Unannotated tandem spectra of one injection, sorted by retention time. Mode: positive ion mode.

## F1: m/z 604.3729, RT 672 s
155.1530 28
192.0673 41
331.1480 28
420.2332 29
433.1982 29
433.2328 33
434.2439 54
447.2225 41
448.2258 35
449.2282 35
461.2364 56
462.2373 85
474.2394 36
475.2530 46
476.2460 58
490.2692 32
517.2584 51
518.2623 35
563.3668 31
576.3660 130
577.3729 74
578.3668 40
586.3541 37
586.5278 28
601.4331 29
602.4611 56
602.5435 29
604.3651 999

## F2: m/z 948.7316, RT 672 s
109.0985 45
117.0933 51
175.0922 54
177.1117 79
189.1268 81
265.1693 60
370.1493 60
477.3192 92
478.3109 92
493.4275 79
494.4220 77
499.3910 49
500.3851 58
560.3847 55
565.2446 74
587.4716 64
589.4689 70
592.3841 67
885.5568 66
889.7095 61
932.6847 54
944.5610 48
944.5991 68
945.5807 84
945.6633 57
946.6046 127
946.6661 63
948.7247 999

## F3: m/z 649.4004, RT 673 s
133.1012 134
161.0964 136
171.0767 117
203.0889 131
205.0854 380
223.0970 538
224.0989 225
244.1361 233
262.1410 115
280.1544 220
284.1467 205
298.1678 143
362.1532 153
396.2701 147
474.2800 138
475.2818 138
477.2474 139
478.3168 136
565.2791 145
586.4059 155
587.4161 149
590.3958 188
645.2222 127
646.2372 295
646.4280 999
646.5491 185
647.4302 949
649.3945 878

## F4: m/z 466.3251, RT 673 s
102.0639 65
133.0850 49
144.1077 61
155.0985 60
177.1125 138
199.1299 65
210.1165 49
223.0949 65
243.1487 74
251.1125 59
278.1060 85
329.1869 146
338.3067 94
340.2025 58
391.1775 43
437.2343 48
455.3289 81
455.8328 97
466.3205 999

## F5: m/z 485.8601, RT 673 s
112.1240 177
122.0622 156
144.0767 124
153.0569 162
183.1145 141
188.1037 334
210.1186 135
254.1451 181
298.1748 128
342.3481 147
351.1985 616
351.7047 221
377.2077 164
385.3719 147
415.4367 164
416.4327 297
423.4158 147
433.4416 391
449.4460 135
451.4446 311
466.4287 133
477.3419 999
477.8435 507
478.3454 263
481.2728 147
483.2575 126
483.3626 227
485.8578 177

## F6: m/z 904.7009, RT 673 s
126.0551 71
133.0883 208
168.0674 69
177.1059 105
183.2113 103
203.1484 72
253.1209 75
294.1764 69
340.1989 72
350.1826 78
366.3456 70
406.1813 69
449.3303 96
477.3206 140
478.3194 88
522.7834 70
548.3066 97
549.2523 83
624.2619 62
887.6460 90
888.6965 77
901.4933 75
901.5813 162
901.6618 84
901.7806 84
902.5677 90
902.6351 69
904.6917 999

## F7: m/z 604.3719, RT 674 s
108.0946 27
135.1173 24
157.1000 25
251.1584 22
273.2261 31
383.1933 26
422.3486 24
434.2451 22
447.2214 62
447.2630 40
461.2335 22
462.2423 31
463.2488 29
473.2330 30
475.2479 65
488.2110 23
489.2613 25
517.2643 67
561.3398 27
562.3589 56
563.3543 27
576.3701 124
577.3724 51
578.3805 24
585.5278 22
590.5076 22
602.4847 31
604.3665 999

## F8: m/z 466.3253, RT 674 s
155.0691 32
166.0886 28
177.1164 55
188.1138 34
190.0863 26
208.1009 24
217.0967 25
221.1401 44
222.0361 39
226.1038 55
243.1531 35
254.1486 23
265.1662 40
278.1028 41
314.2269 30
329.1913 45
340.2147 24
391.1979 24
405.3627 29
425.7714 30
433.7480 23
434.2631 26
450.3691 23
459.2798 23
463.8419 31
464.2931 42
464.4028 27
466.3194 999

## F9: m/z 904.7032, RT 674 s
133.0861 59
144.0626 62
149.1142 58
157.1066 44
171.0651 44
173.0309 49
204.0895 66
221.1450 54
226.1595 52
295.1888 42
298.1918 49
334.1775 49
353.2005 50
361.1588 45
365.2101 44
366.1349 45
380.1859 68
477.3221 180
478.3214 104
517.3469 45
581.2948 51
609.2469 49
676.5432 52
677.7956 52
745.8751 54
887.6531 56
902.5106 115
904.6958 999

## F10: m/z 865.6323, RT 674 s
97.1015 19
109.0686 18
125.0601 19
131.0848 19
135.1137 18
153.0546 34
155.0666 21
171.0675 21
213.0895 24
253.1309 18
309.2408 21
349.0788 22
365.1955 21
411.3430 38
412.4299 19
477.3202 299
478.3231 46
479.3282 21
503.3069 19
533.2573 22
588.7604 18
593.2800 23
788.4964 19
861.6726 22
862.5906 31
863.5854 81
863.6722 18
865.6235 999

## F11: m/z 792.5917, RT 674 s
184.0743 41
204.0853 44
261.2589 42
266.2844 56
268.2944 43
278.2855 239
279.2713 120
296.2955 376
297.3006 81
314.3066 190
315.3103 50
337.1873 45
344.2791 42
354.2982 49
477.3202 61
495.2870 44
550.5234 81
562.5186 65
580.5377 140
581.5379 92
598.5403 228
599.5428 106
600.5475 47
616.5519 999
617.5558 385
618.5545 139
789.5583 54
792.5876 553

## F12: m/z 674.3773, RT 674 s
233.0832 52
261.0732 46
279.0881 79
344.1932 42
353.1687 55
381.3152 49
447.2136 46
459.5504 39
461.2290 70
462.2433 54
475.2492 49
477.2642 49
505.2890 55
517.2572 115
519.2658 57
535.2695 69
536.2664 55
539.2688 41
588.3304 69
617.4054 41
618.4017 60
632.3220 314
633.3292 130
646.3752 52
671.4731 74
671.5502 56
672.4429 44
674.3699 999

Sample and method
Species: Cyanobacteria
Instrument: maXis
Preparation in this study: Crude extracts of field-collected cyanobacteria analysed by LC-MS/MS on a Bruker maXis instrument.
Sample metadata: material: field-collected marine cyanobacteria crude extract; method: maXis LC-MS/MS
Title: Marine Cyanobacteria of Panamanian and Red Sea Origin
